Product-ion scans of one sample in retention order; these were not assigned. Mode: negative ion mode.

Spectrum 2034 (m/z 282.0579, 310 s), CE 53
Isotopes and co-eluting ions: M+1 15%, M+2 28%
	78.9418 100
	245.0303 100
	99.9064 77
	51.0089 73

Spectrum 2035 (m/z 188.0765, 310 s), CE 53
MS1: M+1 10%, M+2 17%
	58.0297 100
	188.0772 58
	59.0332 48
	108.0467 47
	126.0768 46
	91.9751 44
	147.0716 32
	159.0815 30
	100.1397 30

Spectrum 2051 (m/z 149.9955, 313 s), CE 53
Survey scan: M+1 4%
	106.0056 100
	149.9962 76
	89.0148 56
	87.9367 53
	58.8876 46

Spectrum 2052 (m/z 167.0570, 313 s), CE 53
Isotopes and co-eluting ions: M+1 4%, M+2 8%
	138.5463 100
	68.4395 91
	51.1376 85
	69.1364 83
	71.5590 82

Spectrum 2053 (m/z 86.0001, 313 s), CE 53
	86.0001 100
	78.7837 21
	61.6274 20
	60.3843 18
	51.8405 18

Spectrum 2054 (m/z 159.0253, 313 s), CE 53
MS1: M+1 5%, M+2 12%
	65.6156 100
	104.1736 100
	75.9161 96
	112.9283 96
	53.1857 95
	91.9751 93
	63.5950 90
	68.7691 86

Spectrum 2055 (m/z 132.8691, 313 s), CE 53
	132.8693 100
	71.0141 28
	83.9408 21
	75.9216 20
	91.8679 19

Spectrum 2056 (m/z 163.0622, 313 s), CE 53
	163.0616 100
	73.0295 64
	138.7081 61
	75.5226 56
	135.1346 55
	51.4372 49
	55.8534 48
	88.3166 48

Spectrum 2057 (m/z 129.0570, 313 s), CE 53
	85.0299 100
	84.9439 99
	91.9746 99
	101.0258 84
	107.1438 64

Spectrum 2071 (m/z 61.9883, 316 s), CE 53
	61.9883 100

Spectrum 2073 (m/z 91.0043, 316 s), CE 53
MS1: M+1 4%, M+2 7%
	87.0134 100
	53.0637 89

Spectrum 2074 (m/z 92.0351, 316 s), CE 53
	92.0353 100
	82.6515 17

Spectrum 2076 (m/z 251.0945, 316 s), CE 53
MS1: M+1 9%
	129.0379 100
	251.0943 95
	147.0480 52
	75.0917 16

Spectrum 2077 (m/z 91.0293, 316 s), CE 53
	91.0294 100
	82.3569 45
	65.7478 44
	69.3976 39
	57.8406 38

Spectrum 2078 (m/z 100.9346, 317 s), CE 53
	80.8424 100
	100.9350 99
	99.0725 85
	54.1498 80
	63.5936 80
	52.8012 69
	51.6510 65

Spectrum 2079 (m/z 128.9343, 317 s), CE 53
	85.0301 100
	96.8522 47
	87.1044 44
	84.1391 42
	60.0710 42
	109.2509 40
	100.3748 39
	71.4884 37
	60.3861 37

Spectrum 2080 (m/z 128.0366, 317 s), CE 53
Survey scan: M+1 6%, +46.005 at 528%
	128.0363 100
	91.9804 23
	58.9522 17
	62.0473 16

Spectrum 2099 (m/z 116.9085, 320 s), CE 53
	99.9269 100
	73.0297 20
	64.9125 13

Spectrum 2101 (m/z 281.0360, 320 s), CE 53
	91.9747 100
	236.9640 87
	79.9577 67
	123.1604 65
	236.9938 61
	110.0744 61

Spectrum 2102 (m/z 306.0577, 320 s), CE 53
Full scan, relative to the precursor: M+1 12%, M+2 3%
	61.9882 100
	91.9730 46
	131.7683 37
	159.8189 36
	124.3182 35
	123.6610 35
	117.4994 35
	54.1759 33
	56.2265 32
	71.3459 32
	52.7214 31
	71.1582 30

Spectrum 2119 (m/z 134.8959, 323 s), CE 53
	134.8960 100
	99.9269 46
	57.4975 16

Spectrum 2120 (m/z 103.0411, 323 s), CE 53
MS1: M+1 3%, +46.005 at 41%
	57.0344 100
	103.0408 50
	73.0298 45
	58.7630 42
	66.3117 37
	55.8047 35

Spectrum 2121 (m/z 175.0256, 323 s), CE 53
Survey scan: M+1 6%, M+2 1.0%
	91.9737 100
	88.0130 58
	87.0094 46
	67.0873 44
	126.0575 42

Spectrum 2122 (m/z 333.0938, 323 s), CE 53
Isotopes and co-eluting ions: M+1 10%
	89.0250 100
	91.9751 51
	168.0197 40
	64.1450 33
	78.4126 31

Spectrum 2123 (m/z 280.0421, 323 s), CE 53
	177.1984 100
	78.0715 90
	134.1627 89
	80.0052 88
	136.1643 88

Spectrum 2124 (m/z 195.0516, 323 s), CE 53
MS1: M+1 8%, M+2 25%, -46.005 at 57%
	74.2290 100
	182.4255 92
	99.5964 91
	91.4959 87
	153.3394 85
	125.9567 84
	97.9714 84
	86.5678 82
	89.6387 81
	128.4675 79
	61.7489 77

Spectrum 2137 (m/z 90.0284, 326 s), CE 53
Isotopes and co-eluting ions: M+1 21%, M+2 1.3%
	90.0284 100
	64.6994 4
	82.3235 4
	56.1326 4
	56.5078 4

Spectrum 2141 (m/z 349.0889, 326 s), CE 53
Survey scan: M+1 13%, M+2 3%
	105.0208 100
	327.9367 42
	194.0693 42
	91.9743 41
	346.2982 40
	70.9707 37
	77.9173 34

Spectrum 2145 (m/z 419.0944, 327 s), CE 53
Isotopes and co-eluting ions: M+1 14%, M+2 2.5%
	387.7495 100
	208.9776 86
	384.3636 82
	153.0568 82

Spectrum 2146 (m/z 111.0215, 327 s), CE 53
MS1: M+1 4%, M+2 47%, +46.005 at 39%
	111.0211 100
	77.9872 24
	78.0917 22

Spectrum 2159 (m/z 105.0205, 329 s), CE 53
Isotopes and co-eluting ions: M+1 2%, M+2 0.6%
	105.0205 100
	72.9932 38
	75.0090 34
	59.0137 13
	85.0323 2

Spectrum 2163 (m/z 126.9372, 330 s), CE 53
	91.9752 100
	82.9468 24
	53.1550 21
	69.8762 20

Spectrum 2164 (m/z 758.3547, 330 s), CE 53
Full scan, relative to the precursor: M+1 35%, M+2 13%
	79.9578 100
	514.2835 86
	627.7172 49
	109.8633 47
	331.4059 45
	244.1673 45
	59.8861 42
	180.9301 41
	71.8914 41
	91.1285 38
	61.9153 36

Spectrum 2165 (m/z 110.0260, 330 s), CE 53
	110.0264 100
	82.0305 97
	91.9771 78
	91.9721 70
	58.0016 41

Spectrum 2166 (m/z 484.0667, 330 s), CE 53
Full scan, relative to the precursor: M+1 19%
	160.0415 100
	91.9741 66
	248.0719 44
	159.0348 40
	70.0845 35

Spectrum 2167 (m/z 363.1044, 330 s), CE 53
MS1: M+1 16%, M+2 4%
	343.0779 100
	183.0129 93
	190.8649 90
	217.9568 83

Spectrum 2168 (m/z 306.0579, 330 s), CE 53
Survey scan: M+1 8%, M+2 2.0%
	61.9885 100
	91.9741 89
	204.8879 75
	71.1035 73
	64.0788 55
	50.9140 47

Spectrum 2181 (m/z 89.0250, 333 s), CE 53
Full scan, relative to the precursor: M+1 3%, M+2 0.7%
	89.0251 100
	71.0139 4
	87.0096 2

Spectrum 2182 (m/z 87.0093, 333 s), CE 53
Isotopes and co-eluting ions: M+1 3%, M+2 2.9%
	87.0095 100
	68.4921 24
	63.1268 22
	52.3355 19
	58.5313 19
	50.6442 18

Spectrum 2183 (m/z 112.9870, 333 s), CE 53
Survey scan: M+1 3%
	68.9958 100
	61.6484 7
	75.1949 6
	72.6219 6
	51.4706 6

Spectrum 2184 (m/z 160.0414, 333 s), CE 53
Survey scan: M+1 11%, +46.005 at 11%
	160.0412 100
	131.0394 20
	85.0374 13
	58.0159 12
	63.0265 9
	53.9516 9

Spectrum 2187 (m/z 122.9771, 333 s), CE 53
	79.9577 100
	91.9755 24
	122.9770 23
	94.9823 17

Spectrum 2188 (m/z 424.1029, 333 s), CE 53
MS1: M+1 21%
	79.9578 100
	180.0349 83
	362.0944 30
	91.9773 27
	333.0333 26
	139.9026 24
	56.9669 23
	129.0450 22
	135.8738 22

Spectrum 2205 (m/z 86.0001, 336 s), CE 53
	86.0000 100
	84.4232 24
	51.0104 17
	72.5072 17
	69.8258 17
	56.4558 17
	79.4487 17
	61.7733 15
	50.5616 13

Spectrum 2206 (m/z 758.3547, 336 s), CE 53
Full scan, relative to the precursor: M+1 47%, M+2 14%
	91.9749 100
	266.9353 73
	515.2871 71
	79.9574 67
	210.2504 63
	177.8556 58
	129.1551 55

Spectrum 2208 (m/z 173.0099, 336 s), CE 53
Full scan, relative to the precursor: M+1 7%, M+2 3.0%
	91.9760 100
	58.0297 88
	85.0299 45
	118.5371 41
	145.5136 41
	132.6315 40
	94.3024 38
	70.2839 37
	61.3289 35

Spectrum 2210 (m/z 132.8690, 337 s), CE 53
	132.8692 100
	91.9764 56
	126.1364 22
	129.0202 20

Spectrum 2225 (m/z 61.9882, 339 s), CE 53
	61.9883 100

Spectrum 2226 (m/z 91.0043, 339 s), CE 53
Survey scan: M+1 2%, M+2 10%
	56.2000 100
	66.9663 95
	54.9791 91
	75.6739 91

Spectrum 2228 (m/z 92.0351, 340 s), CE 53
	92.0352 100
	88.8961 18
	59.0875 17
	74.0368 16

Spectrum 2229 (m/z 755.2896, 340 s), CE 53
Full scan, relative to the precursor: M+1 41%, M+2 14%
	160.0415 100
	159.0334 59
	239.9979 20
	132.0472 16
	79.9579 15
	131.0388 12
	654.1603 8
	593.6355 7
	157.0071 7
	357.6734 7
	71.9142 7

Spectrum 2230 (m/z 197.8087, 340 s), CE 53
	162.8405 100
	197.8085 51
	106.1807 38
	142.8376 37
	99.2503 36
	155.4226 36
	94.3277 35
	92.5146 31
	83.5774 31

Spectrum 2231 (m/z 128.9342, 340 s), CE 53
	85.0301 100
	84.9437 58
	125.2294 48
	50.6828 39
	63.4352 35

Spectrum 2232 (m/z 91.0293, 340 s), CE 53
	91.0295 100
	85.8103 31
	83.8229 29
	62.2247 27
	53.4441 26
	50.6261 26
	56.5424 26

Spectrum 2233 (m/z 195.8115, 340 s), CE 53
	160.8431 100
	111.0337 29
	100.7012 24
	160.7103 22
	73.9983 20
	60.4873 17

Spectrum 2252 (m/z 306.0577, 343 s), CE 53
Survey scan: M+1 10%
	91.9748 100
	166.0301 77
	258.2227 69
	116.8419 67
	93.8953 57
	80.0718 57
	61.9888 56

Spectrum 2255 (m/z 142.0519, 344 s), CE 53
	100.0413 100
	58.0297 24
	122.0224 23
	112.3402 22
	123.3449 21
	52.6171 20
	89.5543 20

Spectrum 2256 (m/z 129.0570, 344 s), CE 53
	84.9437 100
	85.0301 69
	65.6677 48
	91.3862 46
	113.0546 44
	52.6542 44
	54.6567 39
	87.5881 39

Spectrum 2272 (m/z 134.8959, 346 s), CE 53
	134.8960 100
	99.9268 34
	66.9925 11
	79.0831 11

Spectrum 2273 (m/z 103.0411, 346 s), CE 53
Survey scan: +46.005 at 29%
	91.9747 100
	59.0136 40
	103.0412 39
	57.0344 32

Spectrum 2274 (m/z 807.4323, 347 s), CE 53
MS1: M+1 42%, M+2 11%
	514.2854 100
	91.9766 45
	79.9579 45
	449.9221 44
	91.9716 41
	742.7390 40
	85.9643 31
	62.9427 30
	61.9758 30

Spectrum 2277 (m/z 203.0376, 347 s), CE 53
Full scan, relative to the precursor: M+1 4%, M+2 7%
	115.0221 100
	203.0370 68
	148.1784 23
	87.9649 22

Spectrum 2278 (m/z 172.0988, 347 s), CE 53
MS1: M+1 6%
	110.0991 100
	102.2988 60
	110.8254 57
	50.8015 56
	52.6609 45

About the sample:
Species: Rattus norvegicus
Instrument: Thermo Q Exactive Orbitrap
Preparation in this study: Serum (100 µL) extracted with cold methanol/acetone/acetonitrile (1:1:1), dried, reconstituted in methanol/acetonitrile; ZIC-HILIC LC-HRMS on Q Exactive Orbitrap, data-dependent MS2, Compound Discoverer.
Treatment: fluoxetine
Time: 3 weeks treatment
Dose: 15 mg/kg/day
Health: control (group housed)
Material: serum
Dataset: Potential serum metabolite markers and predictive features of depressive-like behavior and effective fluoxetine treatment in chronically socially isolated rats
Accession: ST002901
